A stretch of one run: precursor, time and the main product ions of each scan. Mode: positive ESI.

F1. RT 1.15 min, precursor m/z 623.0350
477.987 → 47
540.007 → 100
558.015 → 41
623.033 → 93

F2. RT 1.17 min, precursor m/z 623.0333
455.986 → 29
477.992 → 36
540.007 → 100
558.015 → 22
623.033 → 53

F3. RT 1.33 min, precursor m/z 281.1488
72.077 → 4
91.049 → 19
119.046 → 20
136.073 → 100
137.077 → 9

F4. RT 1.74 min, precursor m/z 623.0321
413.975 → 24
540.011 → 100
558.013 → 22
623.035 → 53

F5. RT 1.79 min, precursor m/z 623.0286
393.972 → 25
413.981 → 25
477.992 → 49
540.008 → 100

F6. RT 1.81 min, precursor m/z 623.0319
413.981 → 36
477.991 → 79
540.006 → 100
623.039 → 76

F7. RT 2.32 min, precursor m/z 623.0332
478.015 → 37
540.004 → 87
541.005 → 46
558.021 → 48
623.026 → 100

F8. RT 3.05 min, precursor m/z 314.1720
70.060 → 13
72.075 → 17
84.040 → 38
84.076 → 30
86.092 → 100
87.094 → 7
88.036 → 5
110.068 → 83
112.082 → 6
118.083 → 8
120.077 → 54
129.100 → 21
136.074 → 9
190.059 → 6
197.128 → 24
236.065 → 6
287.077 → 11
308.100 → 12

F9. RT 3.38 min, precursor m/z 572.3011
70.060 → 24
74.054 → 21
84.039 → 19
84.076 → 21
86.092 → 19
101.067 → 25
129.099 → 100
136.072 → 19
140.072 → 20
185.090 → 36
203.102 → 69
208.109 → 17
216.134 → 37
230.113 → 29
231.098 → 69
240.135 → 29
313.187 → 21
442.233 → 33

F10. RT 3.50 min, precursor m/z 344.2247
72.073 → 8
84.076 → 37
86.091 → 50
87.052 → 7
110.068 → 10
120.078 → 8
128.104 → 6
129.099 → 100
130.100 → 14
139.080 → 6
157.131 → 10
173.127 → 65
182.128 → 6
197.160 → 9
201.117 → 6
228.135 → 25
228.171 → 8
299.211 → 14

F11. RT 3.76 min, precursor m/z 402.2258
70.061 → 14
84.075 → 14
86.092 → 44
110.067 → 17
113.068 → 20
120.077 → 16
128.102 → 8
129.100 → 8
173.127 → 100
185.104 → 15
195.112 → 17
203.102 → 20
217.132 → 8
237.135 → 25
254.161 → 48
259.156 → 14
373.234 → 13
384.203 → 9

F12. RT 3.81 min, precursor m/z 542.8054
70.060 → 33
84.039 → 12
86.092 → 100
101.067 → 13
102.051 → 18
120.077 → 56
129.100 → 30
140.069 → 14
143.117 → 12
169.098 → 13
183.148 → 29
185.091 → 18
199.178 → 26
203.102 → 48
211.144 → 13
226.153 → 14
231.098 → 21
249.123 → 12

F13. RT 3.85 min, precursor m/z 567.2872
70.059 → 19
84.039 → 6
86.090 → 6
102.051 → 6
103.052 → 6
110.067 → 58
111.069 → 9
120.077 → 100
121.080 → 9
129.100 → 9
136.072 → 53
137.075 → 6
199.108 → 8
215.138 → 32
217.083 → 5
235.113 → 5
244.094 → 11
283.146 → 18

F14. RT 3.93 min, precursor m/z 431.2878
70.060 → 5
86.091 → 77
87.049 → 4
87.096 → 8
110.067 → 4
120.077 → 7
128.104 → 8
129.099 → 4
136.077 → 4
147.113 → 4
170.060 → 4
173.127 → 100
174.129 → 9
185.162 → 5
199.182 → 4
201.121 → 19
231.171 → 12
314.211 → 4

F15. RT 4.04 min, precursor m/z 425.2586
70.061 → 32
74.056 → 19
84.076 → 22
86.092 → 65
101.066 → 16
104.048 → 15
120.077 → 11
129.099 → 100
145.095 → 50
157.092 → 13
157.132 → 16
167.077 → 11
173.089 → 19
185.089 → 11
185.129 → 12
260.143 → 19
260.196 → 10
268.126 → 30

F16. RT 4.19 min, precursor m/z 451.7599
70.060 → 17
86.092 → 38
113.068 → 9
120.078 → 11
128.103 → 8
173.127 → 100
174.129 → 9
185.101 → 26
195.112 → 11
212.139 → 8
237.134 → 26
254.162 → 47
255.164 → 6
259.157 → 11
302.174 → 11
373.237 → 13
384.204 → 8
401.230 → 16

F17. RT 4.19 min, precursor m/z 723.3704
72.075 → 12
86.092 → 33
136.074 → 16
145.061 → 10
173.128 → 9
185.091 → 12
185.164 → 100
202.082 → 10
213.160 → 20
233.095 → 18
285.125 → 9
299.135 → 10
303.132 → 10
342.142 → 9
368.158 → 15
386.170 → 23
404.179 → 9
629.338 → 10

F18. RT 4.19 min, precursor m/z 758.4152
70.060 → 9
72.074 → 6
86.092 → 16
129.098 → 8
136.072 → 8
173.092 → 10
187.107 → 100
188.107 → 8
201.088 → 14
244.130 → 6
288.119 → 5
288.154 → 15
300.159 → 6
383.231 → 7
399.224 → 5
442.235 → 5
532.327 → 21
533.328 → 6

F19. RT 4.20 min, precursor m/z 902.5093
237.133 → 7
302.166 → 4
384.201 → 6
449.232 → 4
454.274 → 7
529.265 → 5
601.345 → 6
803.432 → 7
804.433 → 5
902.511 → 100

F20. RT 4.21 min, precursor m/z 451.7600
70.060 → 22
86.092 → 50
113.067 → 10
120.078 → 12
128.103 → 9
173.127 → 100
174.128 → 12
185.102 → 28
195.111 → 15
237.135 → 29
254.161 → 54
255.164 → 8
259.156 → 12
302.171 → 13
373.237 → 17
374.242 → 8
384.207 → 12
401.230 → 17

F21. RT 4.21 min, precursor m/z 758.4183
70.059 → 6
86.093 → 12
110.066 → 4
120.077 → 6
173.091 → 12
187.106 → 100
188.109 → 11
215.138 → 6
270.146 → 5
288.126 → 5
288.157 → 14
345.182 → 4
399.227 → 6
452.217 → 4
527.321 → 6
529.299 → 6
571.280 → 6
589.285 → 6

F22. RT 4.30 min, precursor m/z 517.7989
72.075 → 9
84.040 → 24
84.076 → 18
86.092 → 25
90.051 → 14
102.051 → 30
120.078 → 100
129.098 → 37
173.127 → 84
177.101 → 12
185.128 → 11
201.086 → 39
201.122 → 38
228.134 → 8
228.171 → 9
242.149 → 10
370.246 → 9
499.324 → 10

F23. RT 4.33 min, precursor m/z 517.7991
84.040 → 28
84.075 → 29
86.092 → 42
90.050 → 20
102.051 → 33
103.050 → 11
120.078 → 100
121.081 → 13
129.100 → 54
155.081 → 13
173.127 → 83
177.102 → 11
185.126 → 15
201.086 → 39
201.123 → 45
228.169 → 15
370.244 → 11
499.320 → 11

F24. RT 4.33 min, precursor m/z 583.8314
84.075 → 20
86.092 → 56
89.067 → 27
118.082 → 24
129.098 → 48
183.074 → 21
186.122 → 20
189.122 → 23
200.101 → 55
212.103 → 100
214.116 → 34
215.139 → 22
297.122 → 19
314.146 → 21
325.189 → 70
385.221 → 24
413.219 → 20
453.246 → 23

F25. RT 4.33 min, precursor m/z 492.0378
70.060 → 32
84.078 → 24
86.092 → 43
101.068 → 8
102.053 → 11
110.067 → 17
120.078 → 14
126.052 → 10
129.099 → 100
130.104 → 11
189.087 → 28
200.141 → 8
215.138 → 52
216.142 → 14
240.138 → 11
253.165 → 13
416.217 → 28
429.192 → 10

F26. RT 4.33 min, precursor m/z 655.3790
70.062 → 11
84.077 → 13
86.092 → 13
120.077 → 9
129.098 → 59
136.075 → 13
141.096 → 8
189.085 → 10
200.137 → 9
201.120 → 8
215.138 → 100
216.140 → 11
229.149 → 12
237.123 → 18
240.134 → 15
265.120 → 11
328.227 → 8
416.215 → 25

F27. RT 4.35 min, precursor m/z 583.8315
72.076 → 26
84.039 → 25
84.076 → 30
86.092 → 75
89.066 → 24
129.099 → 100
132.098 → 18
186.122 → 56
200.104 → 38
212.103 → 61
226.118 → 40
229.155 → 17
233.148 → 22
325.153 → 19
325.193 → 20
386.179 → 26
487.223 → 17
526.294 → 20

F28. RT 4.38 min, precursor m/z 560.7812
70.060 → 14
86.092 → 20
120.075 → 13
129.101 → 17
136.071 → 14
185.088 → 11
213.086 → 24
223.106 → 100
224.113 → 19
231.168 → 11
251.100 → 34
270.111 → 17
287.134 → 24
293.114 → 13
370.173 → 15
380.149 → 24
381.143 → 13
398.168 → 29

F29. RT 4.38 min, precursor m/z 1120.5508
223.106 → 9
251.103 → 9
270.107 → 8
287.136 → 8
380.148 → 32
398.165 → 35
399.172 → 8
469.239 → 8
493.236 → 13
497.236 → 30
611.315 → 9
628.330 → 100
629.335 → 37
741.423 → 14
890.383 → 13
891.415 → 8
989.462 → 18
1120.554 → 17

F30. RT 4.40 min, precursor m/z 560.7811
70.060 → 9
84.038 → 11
86.092 → 32
102.051 → 9
129.099 → 15
132.100 → 16
136.073 → 19
185.092 → 13
213.088 → 20
223.106 → 100
224.107 → 11
251.102 → 31
270.109 → 19
287.133 → 29
370.175 → 10
380.149 → 26
381.144 → 11
398.164 → 18

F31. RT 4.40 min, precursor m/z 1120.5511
223.106 → 9
251.099 → 11
380.144 → 40
398.168 → 40
469.241 → 8
493.235 → 10
497.237 → 27
498.235 → 9
610.326 → 11
611.304 → 11
628.331 → 100
629.336 → 26
630.333 → 6
741.411 → 20
890.378 → 13
989.455 → 10
990.469 → 8
1120.548 → 15

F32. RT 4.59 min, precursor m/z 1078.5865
212.102 → 28
297.154 → 17
297.195 → 25
325.151 → 51
325.188 → 41
410.237 → 14
430.267 → 10
438.238 → 42
439.234 → 12
453.246 → 53
454.250 → 18
524.279 → 35
641.361 → 100
642.362 → 22
643.367 → 12
649.337 → 11
754.453 → 11
762.419 → 32

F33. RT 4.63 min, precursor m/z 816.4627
86.091 → 22
136.072 → 13
159.090 → 25
187.087 → 12
255.150 → 23
272.176 → 100
273.180 → 18
287.171 → 23
297.158 → 24
300.173 → 37
312.171 → 15
315.166 → 48
410.239 → 12
428.253 → 34
473.253 → 14
501.238 → 14
586.337 → 17
614.329 → 18

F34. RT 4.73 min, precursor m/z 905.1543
70.059 → 20
86.092 → 40
130.047 → 24
147.073 → 29
159.090 → 28
169.095 → 24
217.082 → 32
234.108 → 100
238.117 → 21
256.128 → 30
369.212 → 23
430.232 → 51
468.246 → 21
527.317 → 22
555.294 → 19
683.387 → 20
701.348 → 24
903.441 → 21

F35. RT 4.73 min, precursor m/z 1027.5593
212.138 → 6
234.112 → 6
237.132 → 12
278.149 → 5
350.175 → 5
384.204 → 9
522.808 → 4
678.390 → 7
1027.559 → 100

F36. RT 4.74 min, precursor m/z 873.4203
86.091 → 26
158.042 → 15
185.127 → 12
201.120 → 9
231.060 → 35
256.161 → 7
273.072 → 39
360.108 → 9
370.089 → 8
388.098 → 74
389.102 → 14
473.189 → 45
474.189 → 8
501.184 → 100
502.189 → 15
572.218 → 94
573.223 → 26
643.259 → 22

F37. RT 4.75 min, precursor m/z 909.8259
86.091 → 33
129.099 → 28
130.048 → 23
147.075 → 39
159.091 → 23
169.094 → 29
173.089 → 18
201.087 → 20
217.080 → 29
234.107 → 100
238.118 → 23
256.129 → 25
315.178 → 17
357.140 → 18
430.229 → 37
715.360 → 23
843.459 → 18
903.446 → 20

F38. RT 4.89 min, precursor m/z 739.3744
70.060 → 26
72.077 → 7
86.092 → 10
115.083 → 10
136.073 → 100
137.077 → 10
173.128 → 8
199.070 → 9
217.083 → 32
226.119 → 11
235.140 → 8
245.078 → 16
281.150 → 37
282.153 → 6
300.157 → 6
313.157 → 12
410.205 → 13
653.829 → 6

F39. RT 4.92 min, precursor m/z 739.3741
70.059 → 20
72.076 → 14
102.049 → 11
115.082 → 8
136.073 → 100
137.077 → 7
181.058 → 11
198.121 → 15
199.071 → 11
217.081 → 39
226.119 → 22
245.077 → 12
281.148 → 35
313.150 → 13
323.169 → 8
410.204 → 8
653.829 → 10
654.334 → 12

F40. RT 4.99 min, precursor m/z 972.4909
86.091 → 20
169.094 → 11
227.175 → 10
256.167 → 17
273.074 → 14
316.164 → 12
388.101 → 62
473.190 → 36
501.183 → 100
502.188 → 28
547.287 → 37
548.293 → 12
572.222 → 97
573.226 → 28
643.258 → 61
644.261 → 30
743.401 → 14
756.345 → 12

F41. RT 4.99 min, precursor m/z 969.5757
86.091 → 22
129.101 → 11
216.097 → 12
227.174 → 13
273.071 → 10
388.100 → 51
473.184 → 20
501.182 → 90
502.193 → 15
547.287 → 32
548.292 → 13
554.200 → 9
572.221 → 100
573.225 → 26
643.255 → 80
644.258 → 14
743.410 → 11
756.349 → 10

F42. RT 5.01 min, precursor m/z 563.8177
70.060 → 28
86.092 → 100
113.068 → 14
120.078 → 18
173.127 → 33
185.101 → 34
197.127 → 35
212.139 → 17
225.121 → 18
237.133 → 75
254.161 → 60
255.162 → 13
302.171 → 38
312.156 → 24
373.237 → 25
384.203 → 18
401.230 → 16
449.241 → 16

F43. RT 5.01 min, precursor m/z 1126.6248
302.171 → 2
384.203 → 3
702.376 → 2
825.458 → 3
1126.626 → 100

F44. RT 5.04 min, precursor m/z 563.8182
70.060 → 33
86.092 → 100
112.084 → 13
113.067 → 13
173.127 → 33
185.102 → 45
197.127 → 46
225.124 → 20
237.134 → 42
254.162 → 74
294.147 → 16
302.172 → 31
332.173 → 14
373.236 → 24
379.231 → 13
384.206 → 26
401.233 → 31
449.241 → 14

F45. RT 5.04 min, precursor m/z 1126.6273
449.239 → 4
678.402 → 3
685.367 → 2
1027.567 → 3
1126.625 → 100

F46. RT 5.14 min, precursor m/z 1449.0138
438.235 → 25
503.306 → 5
517.275 → 5
535.293 → 26
536.292 → 11
614.339 → 16
615.341 → 5
632.343 → 26
633.349 → 6
729.395 → 100
730.396 → 34
731.405 → 12
876.470 → 15
877.461 → 9

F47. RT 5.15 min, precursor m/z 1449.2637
240.172 → 5
361.232 → 5
415.233 → 3
438.249 → 10
439.243 → 8
535.297 → 20
536.282 → 4
614.327 → 13
615.324 → 5
632.341 → 11
633.346 → 6
729.392 → 100
730.397 → 39
731.391 → 8
876.453 → 7

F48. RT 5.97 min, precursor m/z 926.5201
789.994 → 3
790.999 → 4
922.008 → 100
923.017 → 58
924.018 → 14

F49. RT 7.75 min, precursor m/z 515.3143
86.092 → 8
104.104 → 62
137.094 → 3
146.978 → 25
184.073 → 4
313.274 → 27
314.278 → 5
334.971 → 3
449.193 → 3
459.249 → 100
460.253 → 16
478.328 → 7

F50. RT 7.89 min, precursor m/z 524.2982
86.093 → 5
88.034 → 9
98.983 → 6
123.040 → 8
123.080 → 4
124.995 → 6
173.020 → 5
179.104 → 5
184.072 → 100
185.069 → 6
209.071 → 4
223.091 → 6
267.115 → 4
339.289 → 34
340.293 → 11
391.168 → 5
463.219 → 6
522.366 → 6

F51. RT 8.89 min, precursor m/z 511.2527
85.096 → 15
95.080 → 21
97.061 → 11
98.980 → 23
109.098 → 21
121.060 → 18
123.039 → 55
137.056 → 17
155.008 → 18
173.019 → 14
181.082 → 18
193.084 → 15
195.097 → 15
209.077 → 13
253.139 → 10
267.120 → 10
341.306 → 100
342.311 → 17

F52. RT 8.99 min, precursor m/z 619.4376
209.077 → 5
263.126 → 5
540.005 → 5
541.013 → 4
617.409 → 5
619.440 → 100

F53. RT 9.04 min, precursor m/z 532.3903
123.039 → 16
532.395 → 100

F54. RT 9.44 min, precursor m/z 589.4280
97.060 → 6
123.036 → 14
137.056 → 8
181.084 → 10
195.096 → 4
197.080 → 5
211.094 → 5
233.123 → 4
237.114 → 5
279.119 → 5
291.113 → 5
295.148 → 5
307.157 → 5
327.142 → 5
329.158 → 5
587.398 → 4
589.427 → 100

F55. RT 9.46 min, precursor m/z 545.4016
95.043 → 5
107.083 → 5
109.096 → 5
123.036 → 6
253.104 → 5
281.145 → 6
545.403 → 100

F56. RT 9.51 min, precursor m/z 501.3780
97.059 → 5
123.040 → 10
123.079 → 5
139.069 → 12
151.073 → 7
159.110 → 6
196.070 → 5
209.077 → 8
221.111 → 5
305.166 → 5
501.376 → 100

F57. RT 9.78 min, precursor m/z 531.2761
91.049 → 5
97.062 → 5
109.065 → 9
113.053 → 5
119.082 → 100
120.084 → 5
123.038 → 10
133.063 → 8
135.077 → 5
139.070 → 5
181.083 → 11
197.075 → 7
209.083 → 6
211.099 → 5
252.130 → 7
255.123 → 8
311.147 → 6
529.420 → 5

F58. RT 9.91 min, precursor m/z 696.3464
123.035 → 4
209.077 → 4
237.110 → 3
251.126 → 5
337.021 → 5
393.084 → 12
525.183 → 14
581.245 → 57
582.249 → 14
583.251 → 4
637.305 → 26
638.318 → 7
659.287 → 100
660.293 → 24

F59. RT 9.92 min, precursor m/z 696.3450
123.042 → 7
209.075 → 6
223.095 → 5
267.127 → 5
309.136 → 5
333.204 → 5
337.023 → 5
341.165 → 5
353.193 → 5
367.169 → 7
393.086 → 11
525.177 → 11
581.243 → 73
582.244 → 18
637.302 → 25
638.309 → 8
659.289 → 100
660.289 → 27

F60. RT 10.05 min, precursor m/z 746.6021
123.039 → 10
137.053 → 12
184.072 → 100
185.073 → 7
193.082 → 9
197.078 → 7
209.078 → 5
211.091 → 5
221.114 → 8
223.091 → 7
237.106 → 5
255.123 → 8
329.160 → 6
351.183 → 6
369.191 → 7
381.187 → 5
387.201 → 6
606.538 → 5

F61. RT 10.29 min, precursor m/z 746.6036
86.093 → 4
123.040 → 7
137.054 → 8
184.071 → 100
185.074 → 7
193.084 → 4
195.102 → 6
197.074 → 9
209.077 → 10
221.115 → 4
253.105 → 5
255.122 → 19
295.151 → 7
329.159 → 6
369.187 → 4
419.319 → 6
423.206 → 4
605.555 → 9

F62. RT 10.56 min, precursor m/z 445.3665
107.084 → 5
123.040 → 13
123.076 → 4
123.112 → 5
138.060 → 4
153.086 → 4
181.079 → 8
237.111 → 4
237.149 → 5
443.343 → 7
445.365 → 100

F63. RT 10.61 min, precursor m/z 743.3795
86.092 → 5
123.039 → 19
125.017 → 4
137.054 → 7
181.080 → 11
184.072 → 100
197.077 → 5
209.078 → 7
251.124 → 4
255.117 → 6
267.133 → 6
269.133 → 4
341.156 → 4
351.181 → 5
381.185 → 4
383.168 → 5
385.178 → 5
605.556 → 5

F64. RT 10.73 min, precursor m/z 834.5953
123.039 → 5
137.056 → 5
181.081 → 7
184.073 → 86
185.077 → 6
209.075 → 6
224.237 → 11
236.236 → 100
237.240 → 11
254.246 → 12
264.270 → 68
265.276 → 8
282.280 → 11
474.471 → 9
475.471 → 5
492.481 → 30
493.482 → 11
816.583 → 6

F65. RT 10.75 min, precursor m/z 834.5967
123.038 → 13
184.072 → 91
197.078 → 8
209.076 → 5
224.237 → 10
236.238 → 100
237.107 → 8
237.242 → 15
252.267 → 5
254.247 → 12
255.118 → 5
255.253 → 4
264.269 → 50
265.272 → 12
282.278 → 13
474.467 → 12
492.479 → 27
493.483 → 10

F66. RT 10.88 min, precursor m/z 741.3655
123.038 → 32
137.055 → 17
177.086 → 8
181.084 → 12
184.071 → 100
185.072 → 7
193.082 → 10
197.079 → 7
209.077 → 19
221.113 → 9
251.122 → 8
253.104 → 7
255.122 → 10
282.100 → 7
283.113 → 7
297.131 → 8
325.163 → 8
369.193 → 8

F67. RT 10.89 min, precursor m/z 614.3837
123.037 → 16
126.053 → 8
137.054 → 8
138.052 → 50
144.063 → 7
168.064 → 16
181.083 → 8
186.074 → 8
193.083 → 7
195.097 → 6
204.087 → 10
237.110 → 7
252.269 → 11
264.269 → 100
265.273 → 19
282.279 → 14
311.148 → 5
502.502 → 5

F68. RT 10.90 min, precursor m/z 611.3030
123.037 → 18
126.051 → 8
137.055 → 10
138.052 → 62
144.062 → 12
168.062 → 17
181.082 → 6
186.075 → 14
204.086 → 7
207.096 → 6
237.109 → 8
252.268 → 14
264.268 → 100
265.271 → 15
282.282 → 14
309.133 → 6
311.144 → 9
323.144 → 9

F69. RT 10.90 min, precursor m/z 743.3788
123.037 → 15
123.076 → 6
124.995 → 6
137.054 → 12
181.083 → 8
184.072 → 100
185.072 → 6
197.076 → 10
209.078 → 8
211.092 → 6
253.105 → 7
255.119 → 13
307.146 → 5
325.159 → 7
383.203 → 6
385.188 → 6
397.181 → 11
605.557 → 13

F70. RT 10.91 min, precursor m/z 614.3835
123.038 → 20
126.052 → 14
137.053 → 7
138.052 → 70
144.062 → 11
168.065 → 24
181.084 → 12
195.098 → 9
237.106 → 8
252.269 → 14
253.104 → 7
255.122 → 8
264.268 → 100
265.272 → 22
267.122 → 7
282.278 → 13
313.160 → 7
520.510 → 12

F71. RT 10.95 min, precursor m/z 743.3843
123.037 → 11
137.054 → 8
179.068 → 5
184.072 → 100
185.072 → 5
193.082 → 4
195.098 → 6
209.078 → 6
253.104 → 5
255.120 → 12
295.149 → 4
323.150 → 5
325.160 → 5
329.156 → 8
351.169 → 5
369.152 → 5
385.185 → 9
399.205 → 5

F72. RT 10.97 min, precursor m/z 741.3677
86.094 → 8
123.038 → 23
125.003 → 7
181.081 → 9
184.072 → 100
193.081 → 9
195.097 → 14
197.078 → 8
207.100 → 8
221.117 → 6
223.091 → 8
237.111 → 12
239.084 → 10
255.120 → 8
353.163 → 6
353.197 → 8
369.184 → 6
385.185 → 7

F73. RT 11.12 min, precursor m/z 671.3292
121.059 → 5
123.039 → 21
179.104 → 5
181.084 → 12
184.071 → 100
195.100 → 8
197.075 → 7
237.109 → 8
265.141 → 5
295.158 → 7
311.146 → 8
323.142 → 6
329.154 → 6
337.165 → 6
353.156 → 7
367.171 → 5
369.193 → 6
669.483 → 6

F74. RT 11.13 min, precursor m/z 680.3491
184.071 → 3
223.052 → 8
271.206 → 5
279.114 → 11
335.177 → 6
453.123 → 9
509.187 → 25
510.190 → 7
565.247 → 8
566.252 → 3
621.314 → 6
643.293 → 100
644.296 → 18

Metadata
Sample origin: Homo sapiens
Mass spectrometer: maXis
Extract: ethyl acetate and methanol
Method: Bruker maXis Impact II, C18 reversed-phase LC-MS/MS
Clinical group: cystic fibrosis
Material: sputum
Study: Longitudinal CF Sputum Samples
